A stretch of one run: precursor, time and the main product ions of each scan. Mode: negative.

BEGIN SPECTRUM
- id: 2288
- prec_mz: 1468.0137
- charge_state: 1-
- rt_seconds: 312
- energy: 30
mz | Relative intensity
:--- | :---
216.791 | 56
259.243 | 113
303.233 | 1000
304.259 | 177
345.018 | 70
436.282 | 126
620.975 | 66
722.515 | 399
773.006 | 73
857.488 | 62
END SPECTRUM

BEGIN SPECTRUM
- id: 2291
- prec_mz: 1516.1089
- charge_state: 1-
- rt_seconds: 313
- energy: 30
mz | Relative intensity
:--- | :---
78.958 | 87
95.427 | 69
194.005 | 70
303.234 | 1000
304.232 | 337
406.350 | 64
436.283 | 125
618.693 | 73
711.869 | 92
722.516 | 819
END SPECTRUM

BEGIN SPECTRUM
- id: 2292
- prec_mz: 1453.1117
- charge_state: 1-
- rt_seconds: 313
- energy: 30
mz | Relative intensity
:--- | :---
140.010 | 58
259.243 | 72
303.233 | 1000
304.238 | 247
436.286 | 175
488.246 | 50
622.156 | 50
712.299 | 87
722.514 | 728
821.966 | 53
END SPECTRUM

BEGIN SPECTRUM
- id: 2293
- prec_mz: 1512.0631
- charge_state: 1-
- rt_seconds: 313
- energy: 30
mz | Relative intensity
:--- | :---
99.354 | 211
283.265 | 495
293.699 | 234
298.224 | 213
304.232 | 1000
334.050 | 233
345.841 | 252
539.405 | 222
540.157 | 236
710.828 | 316
END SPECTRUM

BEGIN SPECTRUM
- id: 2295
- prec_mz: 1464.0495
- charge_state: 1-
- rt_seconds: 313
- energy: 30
mz | Relative intensity
:--- | :---
260.140 | 133
303.233 | 1000
304.263 | 372
305.250 | 145
436.281 | 167
710.769 | 145
722.515 | 646
740.526 | 216
1140.621 | 144
1326.930 | 130
END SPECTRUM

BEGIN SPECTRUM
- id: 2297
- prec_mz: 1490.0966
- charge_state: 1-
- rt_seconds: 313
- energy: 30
mz | Relative intensity
:--- | :---
259.245 | 58
294.357 | 51
303.233 | 1000
304.244 | 276
343.829 | 54
351.686 | 47
436.281 | 64
722.509 | 530
END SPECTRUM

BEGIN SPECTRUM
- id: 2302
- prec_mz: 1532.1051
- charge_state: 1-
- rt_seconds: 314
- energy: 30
mz | Relative intensity
:--- | :---
84.251 | 153
85.702 | 169
303.232 | 1000
304.250 | 583
320.642 | 140
422.200 | 153
436.283 | 252
722.514 | 284
897.296 | 155
1407.768 | 146
END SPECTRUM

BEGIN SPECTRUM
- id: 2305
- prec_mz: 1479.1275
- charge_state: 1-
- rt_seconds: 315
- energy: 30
mz | Relative intensity
:--- | :---
83.056 | 106
303.233 | 979
304.238 | 494
329.249 | 773
361.319 | 102
436.286 | 117
710.811 | 158
748.532 | 1000
END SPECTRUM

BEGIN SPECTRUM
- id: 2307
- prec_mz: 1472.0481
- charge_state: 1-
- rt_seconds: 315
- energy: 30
mz | Relative intensity
:--- | :---
78.958 | 67
140.011 | 57
259.244 | 72
303.233 | 1000
304.252 | 74
329.248 | 280
436.285 | 130
462.300 | 67
722.514 | 459
748.528 | 476
END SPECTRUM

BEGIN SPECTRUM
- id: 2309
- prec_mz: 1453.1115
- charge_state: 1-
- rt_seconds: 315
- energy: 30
mz | Relative intensity
:--- | :---
78.958 | 67
140.010 | 21
196.038 | 62
259.244 | 82
303.233 | 1000
303.273 | 26
304.241 | 57
418.273 | 70
436.283 | 171
722.515 | 711
END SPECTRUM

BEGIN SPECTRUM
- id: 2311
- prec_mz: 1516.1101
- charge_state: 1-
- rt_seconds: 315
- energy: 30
mz | Relative intensity
:--- | :---
225.839 | 57
259.241 | 72
303.233 | 1000
304.255 | 276
310.903 | 56
336.869 | 58
436.282 | 126
712.236 | 82
722.513 | 769
959.653 | 63
END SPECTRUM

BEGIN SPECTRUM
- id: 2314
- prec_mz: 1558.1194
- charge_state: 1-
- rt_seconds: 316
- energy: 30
mz | Relative intensity
:--- | :---
78.674 | 101
78.958 | 132
236.301 | 103
303.233 | 1000
304.238 | 492
329.251 | 140
710.853 | 124
748.529 | 824
1379.470 | 147
END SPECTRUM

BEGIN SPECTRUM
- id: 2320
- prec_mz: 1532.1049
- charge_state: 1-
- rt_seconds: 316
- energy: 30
mz | Relative intensity
:--- | :---
78.958 | 45
89.176 | 47
259.242 | 48
303.233 | 1000
304.265 | 166
436.282 | 141
712.544 | 65
722.516 | 330
748.523 | 70
893.718 | 44
END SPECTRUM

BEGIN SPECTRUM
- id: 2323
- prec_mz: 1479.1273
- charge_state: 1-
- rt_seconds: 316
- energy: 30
mz | Relative intensity
:--- | :---
259.242 | 52
265.254 | 31
303.233 | 957
304.222 | 43
304.263 | 99
329.248 | 155
444.291 | 43
462.298 | 154
712.103 | 32
748.529 | 1000
END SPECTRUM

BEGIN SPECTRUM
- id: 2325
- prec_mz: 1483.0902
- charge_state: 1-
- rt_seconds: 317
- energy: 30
mz | Relative intensity
:--- | :---
102.129 | 74
207.096 | 84
303.232 | 1000
304.260 | 155
748.528 | 452
749.528 | 541
782.078 | 94
794.034 | 98
1024.318 | 84
END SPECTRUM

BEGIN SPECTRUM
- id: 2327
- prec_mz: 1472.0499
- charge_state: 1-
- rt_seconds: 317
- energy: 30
mz | Relative intensity
:--- | :---
78.958 | 63
259.243 | 83
303.233 | 1000
304.264 | 43
329.248 | 56
418.271 | 28
436.286 | 93
462.301 | 86
722.515 | 390
748.528 | 390
END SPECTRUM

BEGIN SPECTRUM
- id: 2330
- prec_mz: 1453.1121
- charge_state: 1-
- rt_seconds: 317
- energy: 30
mz | Relative intensity
:--- | :---
84.073 | 159
121.853 | 152
186.147 | 145
202.852 | 167
273.699 | 151
303.232 | 1000
304.261 | 346
602.093 | 158
710.761 | 223
722.516 | 333
END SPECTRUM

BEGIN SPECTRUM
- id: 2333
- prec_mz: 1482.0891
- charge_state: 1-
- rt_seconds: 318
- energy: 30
mz | Relative intensity
:--- | :---
78.958 | 94
140.011 | 34
196.037 | 58
259.242 | 72
303.233 | 1000
304.263 | 53
329.249 | 82
462.298 | 180
711.897 | 24
748.529 | 601
END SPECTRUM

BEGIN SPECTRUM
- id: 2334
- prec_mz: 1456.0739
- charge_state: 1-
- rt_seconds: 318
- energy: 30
mz | Relative intensity
:--- | :---
79.077 | 86
303.232 | 1000
304.263 | 212
363.319 | 99
436.286 | 125
483.132 | 99
710.822 | 147
722.515 | 622
1272.896 | 103
1450.818 | 100
END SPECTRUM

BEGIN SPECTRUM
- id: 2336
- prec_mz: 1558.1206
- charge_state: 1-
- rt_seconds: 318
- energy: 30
mz | Relative intensity
:--- | :---
109.576 | 59
140.410 | 63
303.233 | 1000
304.258 | 212
329.246 | 77
428.512 | 64
462.299 | 121
648.474 | 62
748.532 | 811
1480.348 | 59
END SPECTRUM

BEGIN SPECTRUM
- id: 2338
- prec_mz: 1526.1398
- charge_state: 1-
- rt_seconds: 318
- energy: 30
mz | Relative intensity
:--- | :---
255.202 | 26
255.233 | 1000
304.230 | 59
304.269 | 29
718.539 | 311
971.365 | 24
END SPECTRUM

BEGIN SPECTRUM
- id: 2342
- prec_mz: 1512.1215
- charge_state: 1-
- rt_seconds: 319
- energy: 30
mz | Relative intensity
:--- | :---
255.233 | 1000
304.232 | 209
322.959 | 62
608.573 | 55
712.380 | 60
718.541 | 659
785.272 | 65
856.371 | 58
1257.146 | 58
1367.255 | 56
END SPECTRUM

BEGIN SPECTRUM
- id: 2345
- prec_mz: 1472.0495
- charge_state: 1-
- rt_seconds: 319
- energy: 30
mz | Relative intensity
:--- | :---
150.830 | 97
236.841 | 116
272.907 | 93
303.234 | 1000
304.261 | 471
688.488 | 130
711.841 | 127
END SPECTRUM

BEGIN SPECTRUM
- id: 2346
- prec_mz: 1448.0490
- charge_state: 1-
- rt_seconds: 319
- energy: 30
mz | Relative intensity
:--- | :---
200.845 | 190
279.232 | 950
303.233 | 1000
304.226 | 254
304.261 | 509
402.745 | 235
621.778 | 201
748.536 | 269
END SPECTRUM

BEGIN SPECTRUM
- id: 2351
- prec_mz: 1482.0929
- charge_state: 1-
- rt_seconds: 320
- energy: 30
mz | Relative intensity
:--- | :---
78.958 | 43
259.243 | 68
303.204 | 21
303.233 | 1000
304.242 | 48
444.286 | 68
462.299 | 150
748.530 | 688
END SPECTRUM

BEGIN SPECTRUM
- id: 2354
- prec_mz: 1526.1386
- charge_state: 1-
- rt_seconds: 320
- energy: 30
mz | Relative intensity
:--- | :---
255.233 | 1000
480.306 | 37
718.540 | 452
END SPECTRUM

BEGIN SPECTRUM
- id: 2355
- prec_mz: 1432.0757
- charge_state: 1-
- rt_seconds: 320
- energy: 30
mz | Relative intensity
:--- | :---
223.148 | 58
279.233 | 1000
304.230 | 206
304.269 | 97
337.710 | 59
351.691 | 74
423.896 | 61
698.510 | 373
712.289 | 96
927.148 | 66
END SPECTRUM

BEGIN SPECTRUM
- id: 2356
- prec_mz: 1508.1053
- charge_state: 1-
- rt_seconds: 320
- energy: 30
mz | Relative intensity
:--- | :---
101.672 | 227
261.177 | 223
303.234 | 1000
304.224 | 439
304.265 | 500
329.251 | 445
462.303 | 318
774.544 | 494
1178.615 | 258
1206.403 | 297
END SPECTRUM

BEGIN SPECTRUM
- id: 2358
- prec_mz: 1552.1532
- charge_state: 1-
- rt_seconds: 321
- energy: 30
mz | Relative intensity
:--- | :---
100.681 | 42
106.133 | 41
215.599 | 38
255.233 | 1000
281.248 | 383
304.248 | 208
710.866 | 81
718.408 | 42
718.540 | 242
744.553 | 279
END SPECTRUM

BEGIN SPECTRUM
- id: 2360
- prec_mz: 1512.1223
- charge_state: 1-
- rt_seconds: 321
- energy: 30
mz | Relative intensity
:--- | :---
74.549 | 44
89.388 | 48
189.211 | 50
255.233 | 1000
255.261 | 54
303.234 | 40
303.786 | 44
304.233 | 169
712.378 | 81
718.541 | 369
END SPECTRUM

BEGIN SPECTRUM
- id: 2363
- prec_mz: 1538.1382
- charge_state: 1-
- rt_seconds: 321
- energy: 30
mz | Relative intensity
:--- | :---
152.868 | 63
177.501 | 73
253.520 | 69
255.233 | 1000
281.251 | 474
304.261 | 310
382.710 | 66
449.765 | 64
718.542 | 344
744.550 | 276
END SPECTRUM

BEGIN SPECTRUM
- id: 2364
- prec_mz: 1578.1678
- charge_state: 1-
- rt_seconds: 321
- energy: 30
mz | Relative intensity
:--- | :---
98.989 | 41
130.136 | 42
168.043 | 40
255.233 | 716
281.249 | 1000
304.236 | 143
362.348 | 46
489.953 | 44
744.558 | 503
1400.486 | 41
END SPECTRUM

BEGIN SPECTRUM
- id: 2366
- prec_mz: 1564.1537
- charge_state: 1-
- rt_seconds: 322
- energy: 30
mz | Relative intensity
:--- | :---
85.396 | 58
255.234 | 688
281.249 | 1000
304.250 | 267
387.684 | 58
503.330 | 58
570.494 | 64
712.011 | 97
744.559 | 582
1100.324 | 55
END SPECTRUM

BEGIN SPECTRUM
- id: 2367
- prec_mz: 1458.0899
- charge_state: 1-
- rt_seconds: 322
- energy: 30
mz | Relative intensity
:--- | :---
168.943 | 55
204.188 | 67
231.243 | 54
279.233 | 1000
304.258 | 236
312.859 | 59
394.859 | 58
499.212 | 55
698.514 | 245
710.926 | 60
END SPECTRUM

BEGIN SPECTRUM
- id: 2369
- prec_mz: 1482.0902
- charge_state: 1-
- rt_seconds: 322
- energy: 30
mz | Relative intensity
:--- | :---
112.889 | 180
128.104 | 183
177.216 | 178
303.233 | 782
304.243 | 1000
389.750 | 200
END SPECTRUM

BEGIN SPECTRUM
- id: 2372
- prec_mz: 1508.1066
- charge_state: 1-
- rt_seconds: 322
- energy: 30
mz | Relative intensity
:--- | :---
179.038 | 100
181.859 | 99
274.656 | 122
303.234 | 1000
304.233 | 250
304.268 | 122
654.730 | 100
748.532 | 999
769.106 | 108
821.786 | 99
END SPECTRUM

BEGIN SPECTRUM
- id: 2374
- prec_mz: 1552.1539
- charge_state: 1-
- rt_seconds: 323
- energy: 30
mz | Relative intensity
:--- | :---
92.768 | 54
255.232 | 1000
281.249 | 659
304.245 | 332
517.472 | 62
555.977 | 66
618.668 | 66
712.754 | 73
718.543 | 410
744.554 | 356
END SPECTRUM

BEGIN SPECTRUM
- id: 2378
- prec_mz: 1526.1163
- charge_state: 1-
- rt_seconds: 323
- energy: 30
mz | Relative intensity
:--- | :---
93.423 | 68
130.573 | 68
255.232 | 529
292.792 | 83
304.230 | 272
331.265 | 1000
477.194 | 74
628.782 | 77
688.392 | 71
766.543 | 778
END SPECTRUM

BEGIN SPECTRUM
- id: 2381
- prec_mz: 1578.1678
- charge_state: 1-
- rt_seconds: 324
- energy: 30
mz | Relative intensity
:--- | :---
78.958 | 21
82.728 | 23
168.042 | 22
255.233 | 456
281.249 | 1000
304.231 | 24
480.308 | 40
744.556 | 610
818.589 | 22
END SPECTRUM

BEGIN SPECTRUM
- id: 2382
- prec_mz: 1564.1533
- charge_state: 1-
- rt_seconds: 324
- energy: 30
mz | Relative intensity
:--- | :---
168.042 | 33
255.233 | 445
281.249 | 1000
304.245 | 80
480.307 | 34
744.556 | 547
804.585 | 25
END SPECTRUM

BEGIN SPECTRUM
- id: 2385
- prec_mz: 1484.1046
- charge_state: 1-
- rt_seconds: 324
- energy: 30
mz | Relative intensity
:--- | :---
92.014 | 59
143.988 | 67
159.114 | 66
279.233 | 1000
304.242 | 436
595.939 | 75
712.158 | 142
724.530 | 290
1112.243 | 80
1214.654 | 80
END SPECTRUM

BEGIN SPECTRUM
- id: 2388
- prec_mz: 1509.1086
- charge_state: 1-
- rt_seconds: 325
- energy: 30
mz | Relative intensity
:--- | :---
174.663 | 122
202.138 | 115
283.590 | 122
303.233 | 1000
304.161 | 119
304.236 | 777
708.602 | 144
710.889 | 160
748.530 | 245
749.519 | 177
END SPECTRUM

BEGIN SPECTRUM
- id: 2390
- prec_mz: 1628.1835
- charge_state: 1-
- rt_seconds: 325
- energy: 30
mz | Relative intensity
:--- | :---
75.964 | 193
197.801 | 211
255.232 | 269
281.248 | 786
290.965 | 224
303.234 | 220
304.249 | 1000
744.550 | 199
795.576 | 236
1414.413 | 214
END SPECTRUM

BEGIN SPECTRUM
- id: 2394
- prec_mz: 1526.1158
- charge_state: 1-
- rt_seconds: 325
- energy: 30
mz | Relative intensity
:--- | :---
180.705 | 88
255.232 | 643
304.248 | 493
331.264 | 1000
435.295 | 89
530.370 | 92
712.402 | 124
712.542 | 99
766.541 | 785
1051.916 | 104
END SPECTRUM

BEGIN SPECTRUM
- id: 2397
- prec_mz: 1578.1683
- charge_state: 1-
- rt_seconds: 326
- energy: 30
mz | Relative intensity
:--- | :---
168.042 | 25
224.069 | 21
255.233 | 418
281.249 | 1000
304.248 | 31
480.309 | 24
744.556 | 385
END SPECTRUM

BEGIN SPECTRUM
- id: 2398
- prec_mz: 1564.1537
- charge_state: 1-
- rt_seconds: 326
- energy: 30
mz | Relative intensity
:--- | :---
89.569 | 44
160.587 | 33
255.233 | 401
281.249 | 1000
304.234 | 157
457.589 | 39
560.337 | 36
710.834 | 46
744.556 | 682
983.884 | 39
END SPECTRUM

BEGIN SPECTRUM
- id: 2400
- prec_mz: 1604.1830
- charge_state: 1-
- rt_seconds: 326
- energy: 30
mz | Relative intensity
:--- | :---
105.827 | 82
240.820 | 96
260.501 | 78
281.248 | 1000
301.349 | 80
304.252 | 336
630.977 | 83
710.873 | 118
744.548 | 103
770.574 | 323
END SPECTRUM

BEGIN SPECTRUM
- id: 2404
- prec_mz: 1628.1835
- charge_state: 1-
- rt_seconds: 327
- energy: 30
mz | Relative intensity
:--- | :---
255.232 | 376
281.249 | 1000
283.265 | 290
303.233 | 625
304.246 | 293
645.197 | 64
710.925 | 84
744.556 | 491
794.572 | 413
1475.332 | 62
END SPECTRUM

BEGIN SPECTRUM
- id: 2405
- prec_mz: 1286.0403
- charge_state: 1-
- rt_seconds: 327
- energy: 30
mz | Relative intensity
:--- | :---
262.861 | 165
285.262 | 171
301.217 | 306
303.232 | 742
304.256 | 735
329.249 | 251
450.116 | 140
713.321 | 196
748.528 | 1000
END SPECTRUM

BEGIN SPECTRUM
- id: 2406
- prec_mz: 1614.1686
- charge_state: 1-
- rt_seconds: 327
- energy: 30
mz | Relative intensity
:--- | :---
70.015 | 195
86.009 | 203
173.334 | 203
281.249 | 298
283.265 | 389
304.233 | 1000
711.086 | 275
978.056 | 285
1473.752 | 256
END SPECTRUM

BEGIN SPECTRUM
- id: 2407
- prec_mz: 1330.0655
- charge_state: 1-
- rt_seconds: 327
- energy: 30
mz | Relative intensity
:--- | :---
77.100 | 69
108.132 | 68
281.248 | 591
304.229 | 162
304.265 | 78
331.264 | 1000
792.555 | 633
842.088 | 79
END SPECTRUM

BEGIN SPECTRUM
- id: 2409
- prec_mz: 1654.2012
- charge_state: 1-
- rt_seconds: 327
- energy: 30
mz | Relative intensity
:--- | :---
281.249 | 1000
282.252 | 150
283.265 | 216
303.234 | 392
304.240 | 671
340.372 | 111
632.554 | 113
770.566 | 127
771.577 | 159
795.572 | 168
END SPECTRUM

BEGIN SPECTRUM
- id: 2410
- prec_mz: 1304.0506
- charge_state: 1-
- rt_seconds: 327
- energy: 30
mz | Relative intensity
:--- | :---
80.870 | 132
185.051 | 126
281.249 | 283
304.233 | 608
305.247 | 1000
331.270 | 164
710.812 | 177
742.942 | 128
766.540 | 623
832.171 | 146
END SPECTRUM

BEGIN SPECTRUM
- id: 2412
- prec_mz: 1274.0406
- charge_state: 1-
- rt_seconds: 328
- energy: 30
mz | Relative intensity
:--- | :---
78.958 | 209
291.751 | 156
299.294 | 146
303.233 | 1000
304.257 | 719
612.089 | 187
710.676 | 207
736.525 | 897
END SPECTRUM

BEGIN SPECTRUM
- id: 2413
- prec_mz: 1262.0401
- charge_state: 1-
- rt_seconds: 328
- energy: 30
mz | Relative intensity
:--- | :---
72.949 | 93
97.109 | 93
186.042 | 92
279.234 | 1000
304.235 | 529
305.249 | 890
357.653 | 95
588.129 | 100
713.653 | 111
724.531 | 825
END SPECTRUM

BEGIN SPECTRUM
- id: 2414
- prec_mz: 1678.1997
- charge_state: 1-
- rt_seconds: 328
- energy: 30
mz | Relative intensity
:--- | :---
75.917 | 111
78.958 | 103
123.532 | 98
214.374 | 100
283.264 | 620
303.234 | 1000
304.262 | 463
794.575 | 979
1172.374 | 130
1419.892 | 137
END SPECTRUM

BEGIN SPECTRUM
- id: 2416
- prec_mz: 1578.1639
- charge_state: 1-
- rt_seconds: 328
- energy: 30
mz | Relative intensity
:--- | :---
75.969 | 146
255.234 | 165
281.248 | 1000
304.248 | 759
331.264 | 961
560.076 | 169
744.561 | 240
792.555 | 606
1082.204 | 161
1445.267 | 143
END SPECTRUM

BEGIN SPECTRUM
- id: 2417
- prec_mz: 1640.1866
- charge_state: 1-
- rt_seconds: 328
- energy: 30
mz | Relative intensity
:--- | :---
77.364 | 516
96.456 | 518
118.000 | 543
247.815 | 592
281.248 | 980
304.227 | 646
304.261 | 1000
489.476 | 521
523.697 | 521
1402.865 | 595
END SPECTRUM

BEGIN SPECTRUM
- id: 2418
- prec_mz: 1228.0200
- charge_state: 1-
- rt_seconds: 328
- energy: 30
mz | Relative intensity
:--- | :---
255.233 | 1000
304.252 | 383
421.751 | 79
690.509 | 652
END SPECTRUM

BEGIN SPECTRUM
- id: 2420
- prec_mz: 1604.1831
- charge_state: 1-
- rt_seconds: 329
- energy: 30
mz | Relative intensity
:--- | :---
120.065 | 77
234.989 | 79
255.233 | 137
281.249 | 1000
304.242 | 430
473.432 | 77
713.084 | 100
744.557 | 331
770.578 | 130
883.239 | 81
END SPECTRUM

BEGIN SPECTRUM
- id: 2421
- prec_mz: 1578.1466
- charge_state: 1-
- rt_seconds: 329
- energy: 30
mz | Relative intensity
:--- | :---
125.482 | 158
199.652 | 142
255.232 | 241
281.249 | 846
304.229 | 297
304.269 | 258
331.262 | 1000
459.116 | 145
710.845 | 186
792.555 | 665
END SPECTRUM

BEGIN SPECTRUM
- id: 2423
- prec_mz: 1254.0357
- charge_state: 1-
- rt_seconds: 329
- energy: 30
mz | Relative intensity
:--- | :---
255.232 | 733
281.248 | 1000
304.252 | 310
505.840 | 68
584.406 | 79
710.700 | 88
716.524 | 477
END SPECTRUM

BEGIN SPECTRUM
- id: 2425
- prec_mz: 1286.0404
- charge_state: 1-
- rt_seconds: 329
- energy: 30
mz | Relative intensity
:--- | :---
135.893 | 157
297.783 | 181
303.234 | 529
304.224 | 257
304.264 | 438
329.251 | 1000
600.059 | 154
713.406 | 270
748.530 | 999
END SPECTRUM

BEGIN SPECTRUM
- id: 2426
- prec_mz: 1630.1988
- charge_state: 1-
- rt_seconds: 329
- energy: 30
mz | Relative intensity
:--- | :---
255.234 | 57
281.216 | 59
281.249 | 1000
281.284 | 51
304.226 | 69
304.266 | 102
307.262 | 52
713.395 | 85
770.568 | 248
1056.309 | 44
END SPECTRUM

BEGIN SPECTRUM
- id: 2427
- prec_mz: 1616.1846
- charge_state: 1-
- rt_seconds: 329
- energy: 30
mz | Relative intensity
:--- | :---
87.316 | 123
88.177 | 116
108.998 | 114
134.438 | 106
173.711 | 110
281.249 | 1000
304.232 | 236
533.504 | 125
710.859 | 160
770.574 | 224
END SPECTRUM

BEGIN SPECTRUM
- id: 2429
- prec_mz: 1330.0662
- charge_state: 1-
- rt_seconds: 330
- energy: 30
mz | Relative intensity
:--- | :---
84.908 | 151
155.169 | 157
226.106 | 167
281.249 | 357
293.362 | 152
304.255 | 915
331.265 | 1000
713.749 | 224
724.709 | 155
792.555 | 763
END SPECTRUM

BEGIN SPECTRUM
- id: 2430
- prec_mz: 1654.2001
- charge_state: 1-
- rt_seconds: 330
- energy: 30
mz | Relative intensity
:--- | :---
98.996 | 171
136.697 | 175
140.861 | 188
281.249 | 1000
303.233 | 662
304.235 | 762
525.500 | 178
770.566 | 321
794.570 | 718
1418.565 | 205
END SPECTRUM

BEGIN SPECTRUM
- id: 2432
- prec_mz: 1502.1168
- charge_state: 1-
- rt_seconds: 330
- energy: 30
mz | Relative intensity
:--- | :---
118.463 | 39
209.073 | 44
255.232 | 709
281.249 | 1000
304.243 | 234
633.640 | 44
673.917 | 42
710.819 | 68
716.525 | 441
END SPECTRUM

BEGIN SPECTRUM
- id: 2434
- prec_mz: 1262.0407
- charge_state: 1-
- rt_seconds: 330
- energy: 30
mz | Relative intensity
:--- | :---
279.232 | 65
304.258 | 213
305.249 | 1000
355.314 | 71
444.068 | 67
610.563 | 64
707.251 | 62
710.640 | 88
724.530 | 542
1126.437 | 69
END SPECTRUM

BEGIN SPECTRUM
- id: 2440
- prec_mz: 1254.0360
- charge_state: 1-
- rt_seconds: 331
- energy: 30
mz | Relative intensity
:--- | :---
255.233 | 690
281.248 | 1000
293.696 | 38
304.259 | 159
462.208 | 30
716.524 | 824
1214.598 | 33
END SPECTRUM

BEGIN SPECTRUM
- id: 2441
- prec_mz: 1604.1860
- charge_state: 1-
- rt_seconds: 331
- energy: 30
mz | Relative intensity
:--- | :---
281.248 | 1000
304.263 | 840
510.155 | 251
550.941 | 238
580.370 | 255
710.809 | 340
726.005 | 224
744.560 | 431
745.558 | 239
770.566 | 249
END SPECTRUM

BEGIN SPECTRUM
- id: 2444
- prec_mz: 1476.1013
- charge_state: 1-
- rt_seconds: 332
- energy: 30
mz | Relative intensity
:--- | :---
96.988 | 91
106.988 | 90
255.234 | 419
281.249 | 1000
304.264 | 345
710.774 | 177
716.519 | 499
1150.622 | 102
END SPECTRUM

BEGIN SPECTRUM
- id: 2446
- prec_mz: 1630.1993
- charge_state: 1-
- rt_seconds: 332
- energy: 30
mz | Relative intensity
:--- | :---
157.905 | 45
168.043 | 57
203.403 | 50
279.233 | 1000
281.250 | 103
283.264 | 397
304.246 | 269
597.751 | 53
710.880 | 51
770.572 | 426
END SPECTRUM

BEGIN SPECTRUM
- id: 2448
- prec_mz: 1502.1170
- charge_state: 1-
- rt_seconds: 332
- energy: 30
mz | Relative intensity
:--- | :---
78.958 | 29
253.723 | 22
255.233 | 419
281.249 | 1000
304.228 | 44
304.266 | 51
467.045 | 22
703.543 | 23
716.526 | 415
911.544 | 24
END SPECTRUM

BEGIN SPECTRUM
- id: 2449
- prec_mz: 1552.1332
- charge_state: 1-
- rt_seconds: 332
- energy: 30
mz | Relative intensity
:--- | :---
75.599 | 92
115.571 | 89
179.273 | 84
235.645 | 88
283.264 | 551
303.232 | 1000
304.238 | 752
713.403 | 122
766.535 | 312
767.542 | 343
END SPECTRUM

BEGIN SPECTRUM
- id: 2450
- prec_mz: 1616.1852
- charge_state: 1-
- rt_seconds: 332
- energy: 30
mz | Relative intensity
:--- | :---
214.932 | 234
279.234 | 1000
280.232 | 244
283.262 | 293
304.225 | 486
304.265 | 623
365.036 | 229
770.578 | 326
771.574 | 232
1400.832 | 271
END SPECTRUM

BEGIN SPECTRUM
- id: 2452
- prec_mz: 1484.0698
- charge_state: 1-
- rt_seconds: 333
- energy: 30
mz | Relative intensity
:--- | :---
255.232 | 255
281.249 | 974
283.264 | 198
303.233 | 1000
304.226 | 215
304.265 | 291
468.950 | 147
716.526 | 555
766.537 | 611
796.459 | 148
END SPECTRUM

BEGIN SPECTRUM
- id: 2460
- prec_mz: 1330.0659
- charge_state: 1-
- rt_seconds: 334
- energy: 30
mz | Relative intensity
:--- | :---
263.885 | 141
283.264 | 664
303.232 | 1000
304.243 | 719
409.703 | 125
461.198 | 144
766.536 | 278
788.317 | 139
END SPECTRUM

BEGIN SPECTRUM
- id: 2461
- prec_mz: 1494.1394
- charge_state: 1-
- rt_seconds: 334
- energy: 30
mz | Relative intensity
:--- | :---
165.914 | 212
303.233 | 918
304.253 | 1000
320.928 | 228
347.281 | 242
361.061 | 226
533.001 | 255
712.464 | 302
721.437 | 210
907.256 | 286
END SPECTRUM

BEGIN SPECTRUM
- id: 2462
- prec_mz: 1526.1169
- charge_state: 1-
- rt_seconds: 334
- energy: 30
mz | Relative intensity
:--- | :---
79.112 | 180
95.709 | 194
119.659 | 239
187.218 | 184
283.264 | 313
303.233 | 1000
304.258 | 651
326.569 | 219
710.815 | 280
766.538 | 942
END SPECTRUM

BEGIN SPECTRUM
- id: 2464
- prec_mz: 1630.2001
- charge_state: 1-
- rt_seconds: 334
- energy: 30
mz | Relative intensity
:--- | :---
205.917 | 181
279.232 | 795
283.264 | 271
304.255 | 1000
316.932 | 209
391.955 | 197
595.531 | 181
770.569 | 284
1511.239 | 237
END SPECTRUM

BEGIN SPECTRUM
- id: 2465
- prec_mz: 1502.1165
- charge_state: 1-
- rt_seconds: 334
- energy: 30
mz | Relative intensity
:--- | :---
198.936 | 222
255.232 | 852
273.804 | 215
281.248 | 1000
304.258 | 986
331.890 | 222
340.075 | 204
629.370 | 211
712.333 | 335
716.516 | 387
END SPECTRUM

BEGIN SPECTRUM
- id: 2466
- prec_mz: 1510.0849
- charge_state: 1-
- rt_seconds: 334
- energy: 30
mz | Relative intensity
:--- | :---
147.072 | 61
281.248 | 1000
283.265 | 316
303.232 | 514
304.256 | 289
742.540 | 315
744.392 | 66
766.534 | 415
998.543 | 74
1164.067 | 68
END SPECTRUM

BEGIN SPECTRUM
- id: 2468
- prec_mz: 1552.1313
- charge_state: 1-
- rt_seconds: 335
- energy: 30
mz | Relative intensity
:--- | :---
78.958 | 31
140.011 | 32
259.244 | 96
283.264 | 586
303.233 | 1000
304.257 | 86
480.309 | 81
712.166 | 59
766.541 | 627
END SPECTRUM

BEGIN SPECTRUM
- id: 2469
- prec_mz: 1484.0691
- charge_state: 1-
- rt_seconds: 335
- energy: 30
mz | Relative intensity
:--- | :---
255.232 | 124
281.249 | 536
283.265 | 622
303.233 | 1000
304.254 | 462
630.210 | 112
712.910 | 146
713.028 | 125
716.532 | 337
766.540 | 638
END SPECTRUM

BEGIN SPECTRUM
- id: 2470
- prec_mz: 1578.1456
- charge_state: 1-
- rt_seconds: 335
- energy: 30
mz | Relative intensity
:--- | :---
130.607 | 271
139.914 | 284
303.234 | 1000
304.259 | 880
454.597 | 254
766.537 | 326
846.014 | 286
END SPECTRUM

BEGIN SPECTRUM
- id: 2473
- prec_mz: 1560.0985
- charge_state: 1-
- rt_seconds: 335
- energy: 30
mz | Relative intensity
:--- | :---
104.952 | 221
116.331 | 233
126.809 | 200
218.636 | 221
283.266 | 1000
303.232 | 473
304.227 | 415
304.263 | 739
330.525 | 196
834.690 | 246
END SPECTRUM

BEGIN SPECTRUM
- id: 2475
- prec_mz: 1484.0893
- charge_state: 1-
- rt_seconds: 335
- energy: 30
mz | Relative intensity
:--- | :---
108.078 | 69
239.001 | 73
281.246 | 95
283.264 | 458
303.233 | 1000
304.255 | 348
710.778 | 90
716.525 | 92
766.536 | 502
1432.892 | 78
END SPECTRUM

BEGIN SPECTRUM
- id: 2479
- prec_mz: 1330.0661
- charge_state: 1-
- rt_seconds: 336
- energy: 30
mz | Relative intensity
:--- | :---
86.925 | 167
283.264 | 226
303.233 | 770
304.224 | 318
304.263 | 521
392.810 | 164
435.801 | 188
506.365 | 153
712.038 | 233
766.542 | 1000
END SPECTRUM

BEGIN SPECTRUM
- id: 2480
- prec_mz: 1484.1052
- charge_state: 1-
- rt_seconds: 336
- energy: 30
mz | Relative intensity
:--- | :---
78.958 | 54
281.247 | 78
283.264 | 568
303.234 | 1000
303.270 | 58
304.243 | 241
471.399 | 47
480.310 | 67
710.785 | 72
766.544 | 416
END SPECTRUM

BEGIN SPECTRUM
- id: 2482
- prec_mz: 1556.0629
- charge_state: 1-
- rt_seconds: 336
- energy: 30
mz | Relative intensity
:--- | :---
115.837 | 99
205.863 | 100
236.306 | 115
240.611 | 97
283.265 | 631
303.234 | 1000
304.256 | 446
363.446 | 110
710.823 | 126
766.539 | 384
END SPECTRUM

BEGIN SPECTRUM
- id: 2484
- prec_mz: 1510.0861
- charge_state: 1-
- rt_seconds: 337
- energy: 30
mz | Relative intensity
:--- | :---
78.958 | 43
259.243 | 45
281.249 | 1000
283.265 | 327
303.233 | 504
304.231 | 81
304.267 | 43
480.309 | 43
742.540 | 297
766.540 | 292
END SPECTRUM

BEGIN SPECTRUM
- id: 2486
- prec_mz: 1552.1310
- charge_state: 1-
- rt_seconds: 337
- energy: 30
mz | Relative intensity
:--- | :---
81.936 | 100
84.380 | 101
205.010 | 97
269.413 | 96
283.264 | 523
303.233 | 1000
304.222 | 192
304.260 | 264
618.729 | 102
766.537 | 831
END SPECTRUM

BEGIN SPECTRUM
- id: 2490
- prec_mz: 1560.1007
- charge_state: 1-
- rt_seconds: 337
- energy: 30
mz | Relative intensity
:--- | :---
192.267 | 258
208.451 | 281
283.264 | 1000
284.267 | 295
303.234 | 985
304.257 | 525
329.249 | 444
710.763 | 283
710.891 | 248
827.924 | 255
END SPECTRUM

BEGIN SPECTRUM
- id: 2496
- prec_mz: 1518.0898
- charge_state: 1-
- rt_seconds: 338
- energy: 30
mz | Relative intensity
:--- | :---
186.226 | 414
283.266 | 666
303.234 | 982
304.227 | 943
331.267 | 1000
351.305 | 417
664.591 | 464
711.958 | 529
766.544 | 753
1270.109 | 532
END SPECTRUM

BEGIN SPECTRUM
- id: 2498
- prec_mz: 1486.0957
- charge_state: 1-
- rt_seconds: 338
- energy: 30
mz | Relative intensity
:--- | :---
163.933 | 56
279.233 | 120
281.249 | 1000
303.236 | 77
304.251 | 293
584.120 | 64
712.158 | 97
742.545 | 364
1247.275 | 66
END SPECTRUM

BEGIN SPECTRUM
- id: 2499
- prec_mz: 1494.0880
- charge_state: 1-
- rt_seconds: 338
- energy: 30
mz | Relative intensity
:--- | :---
279.234 | 205
281.249 | 811
304.234 | 516
304.270 | 137
305.251 | 138
331.264 | 1000
410.884 | 132
710.802 | 178
742.525 | 216
750.542 | 256
END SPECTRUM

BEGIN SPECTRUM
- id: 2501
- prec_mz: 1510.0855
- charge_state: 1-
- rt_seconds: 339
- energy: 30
mz | Relative intensity
:--- | :---
279.233 | 224
281.249 | 520
283.263 | 723
303.232 | 1000
304.216 | 166
304.255 | 508
331.266 | 132
742.539 | 210
766.541 | 704
1045.169 | 129
END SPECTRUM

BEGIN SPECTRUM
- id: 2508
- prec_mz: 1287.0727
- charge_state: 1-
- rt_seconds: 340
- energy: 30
mz | Relative intensity
:--- | :---
192.023 | 46
246.802 | 55
304.234 | 148
331.264 | 1000
436.283 | 168
705.441 | 57
710.759 | 65
750.547 | 667
1167.003 | 56
1182.604 | 65
END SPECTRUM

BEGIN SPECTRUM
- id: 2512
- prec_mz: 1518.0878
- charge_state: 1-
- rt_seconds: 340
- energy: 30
mz | Relative intensity
:--- | :---
221.439 | 166
279.235 | 204
283.265 | 287
303.234 | 645
304.229 | 401
307.031 | 164
331.265 | 1000
750.541 | 337
766.531 | 300
1448.336 | 159
END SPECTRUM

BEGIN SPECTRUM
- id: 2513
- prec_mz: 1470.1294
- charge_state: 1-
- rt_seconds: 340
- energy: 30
mz | Relative intensity
:--- | :---
112.945 | 79
304.217 | 106
304.254 | 400
331.264 | 1000
355.207 | 84
436.280 | 80
710.850 | 109
745.250 | 92
750.543 | 574
1169.282 | 82
END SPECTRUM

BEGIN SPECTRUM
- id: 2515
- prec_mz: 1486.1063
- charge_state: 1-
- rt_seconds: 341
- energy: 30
mz | Relative intensity
:--- | :---
265.053 | 64
279.233 | 1000
283.265 | 375
304.248 | 371
494.725 | 71
710.972 | 82
742.538 | 400
780.476 | 71
834.159 | 72
1420.352 | 78
END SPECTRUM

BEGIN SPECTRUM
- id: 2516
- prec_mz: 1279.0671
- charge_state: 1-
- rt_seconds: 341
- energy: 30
mz | Relative intensity
:--- | :---
105.866 | 70
279.233 | 1000
283.264 | 399
304.240 | 333
565.443 | 90
742.540 | 345
END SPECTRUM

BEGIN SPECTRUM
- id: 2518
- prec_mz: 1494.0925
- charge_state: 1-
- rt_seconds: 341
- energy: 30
mz | Relative intensity
:--- | :---
78.958 | 48
196.038 | 32
236.292 | 23
279.233 | 570
283.265 | 208
304.240 | 111
331.264 | 1000
436.284 | 103
742.541 | 267
750.545 | 575
END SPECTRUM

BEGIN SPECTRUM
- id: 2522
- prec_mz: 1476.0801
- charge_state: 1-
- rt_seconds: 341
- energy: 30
mz | Relative intensity
:--- | :---
304.242 | 808
305.249 | 1000
331.266 | 936
436.282 | 207
712.860 | 261
724.526 | 597
750.542 | 546
842.713 | 147
901.436 | 167
1193.373 | 159
END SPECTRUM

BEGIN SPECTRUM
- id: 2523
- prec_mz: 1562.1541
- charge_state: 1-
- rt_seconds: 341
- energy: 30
mz | Relative intensity
:--- | :---
71.062 | 86
215.943 | 104
304.241 | 493
331.265 | 1000
332.270 | 389
529.377 | 92
710.849 | 125
750.542 | 468
751.546 | 203
763.902 | 97
END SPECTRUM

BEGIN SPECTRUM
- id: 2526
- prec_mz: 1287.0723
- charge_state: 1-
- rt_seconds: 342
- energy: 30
mz | Relative intensity
:--- | :---
304.233 | 24
304.271 | 21
331.218 | 25
331.264 | 1000
418.273 | 45
436.285 | 110
750.546 | 622
END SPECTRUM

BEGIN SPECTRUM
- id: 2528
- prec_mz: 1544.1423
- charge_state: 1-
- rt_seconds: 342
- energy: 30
mz | Relative intensity
:--- | :---
176.176 | 72
217.209 | 70
304.226 | 130
304.265 | 178
331.265 | 1000
331.346 | 67
750.543 | 493
782.412 | 74
1087.423 | 77
1196.482 | 80
END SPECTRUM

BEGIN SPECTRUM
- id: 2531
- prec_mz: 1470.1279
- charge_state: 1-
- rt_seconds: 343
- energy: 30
mz | Relative intensity
:--- | :---
304.225 | 61
304.265 | 95
331.264 | 1000
436.286 | 143
710.860 | 41
750.544 | 441
END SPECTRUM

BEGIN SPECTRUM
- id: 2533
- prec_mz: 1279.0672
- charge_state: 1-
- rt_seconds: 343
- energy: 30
mz | Relative intensity
:--- | :---
108.122 | 69
228.935 | 65
264.781 | 72
279.233 | 1000
283.263 | 119
710.741 | 101
742.533 | 307
789.935 | 70
END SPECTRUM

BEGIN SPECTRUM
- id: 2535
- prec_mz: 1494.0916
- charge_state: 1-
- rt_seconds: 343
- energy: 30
mz | Relative intensity
:--- | :---
122.107 | 41
279.233 | 454
283.264 | 214
304.254 | 253
331.265 | 1000
436.284 | 70
707.004 | 47
742.536 | 234
750.541 | 518
END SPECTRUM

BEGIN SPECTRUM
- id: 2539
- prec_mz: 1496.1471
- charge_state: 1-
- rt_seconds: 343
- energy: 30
mz | Relative intensity
:--- | :---
78.958 | 83
304.235 | 350
331.265 | 1000
332.267 | 97
471.892 | 72
482.380 | 69
577.179 | 69
712.527 | 118
750.547 | 327
1293.964 | 75
END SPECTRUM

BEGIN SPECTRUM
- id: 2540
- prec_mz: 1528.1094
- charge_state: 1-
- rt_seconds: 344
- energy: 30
mz | Relative intensity
:--- | :---
101.316 | 98
106.283 | 109
304.242 | 443
331.264 | 1000
351.766 | 98
482.610 | 99
607.779 | 102
750.546 | 126
1067.333 | 100
1442.476 | 122
END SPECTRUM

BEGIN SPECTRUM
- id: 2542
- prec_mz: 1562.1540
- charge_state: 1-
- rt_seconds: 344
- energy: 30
mz | Relative intensity
:--- | :---
87.365 | 97
113.655 | 115
119.641 | 106
181.887 | 103
304.231 | 409
331.265 | 1000
332.267 | 464
710.982 | 110
750.548 | 219
751.546 | 366
END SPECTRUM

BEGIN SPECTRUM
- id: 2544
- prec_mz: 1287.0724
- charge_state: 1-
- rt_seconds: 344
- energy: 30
mz | Relative intensity
:--- | :---
174.178 | 67
198.067 | 65
304.229 | 206
304.270 | 108
305.249 | 95
331.265 | 1000
436.281 | 98
710.866 | 85
750.539 | 459
889.448 | 82
END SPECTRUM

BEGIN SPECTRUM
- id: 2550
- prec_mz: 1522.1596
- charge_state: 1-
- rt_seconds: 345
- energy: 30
mz | Relative intensity
:--- | :---
121.839 | 88
304.234 | 355
322.319 | 90
331.264 | 1000
710.859 | 122
712.305 | 97
730.085 | 95
748.573 | 100
776.555 | 346
777.964 | 88
END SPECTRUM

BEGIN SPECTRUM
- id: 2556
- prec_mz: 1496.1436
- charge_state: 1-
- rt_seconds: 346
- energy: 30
mz | Relative intensity
:--- | :---
148.094 | 131
200.180 | 117
304.218 | 125
304.258 | 442
305.248 | 723
331.264 | 1000
361.791 | 146
475.132 | 145
750.546 | 627
944.457 | 155
END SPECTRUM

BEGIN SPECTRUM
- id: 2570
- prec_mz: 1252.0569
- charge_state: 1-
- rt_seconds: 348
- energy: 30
mz | Relative intensity
:--- | :---
146.021 | 76
182.825 | 77
255.233 | 964
281.248 | 1000
304.227 | 98
304.260 | 193
427.986 | 77
700.529 | 628
710.687 | 100
1043.706 | 78
END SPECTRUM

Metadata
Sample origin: Homo sapiens
Mass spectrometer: Thermo Q Exactive HF hybrid Orbitrap
Sample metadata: method: reversed phase C18, negative mode; genotype: wild type; mass range: highmz; material: iPSC-derived cardiomyocytes; time: 12 days; treatment: fatty acid supplementation
Study: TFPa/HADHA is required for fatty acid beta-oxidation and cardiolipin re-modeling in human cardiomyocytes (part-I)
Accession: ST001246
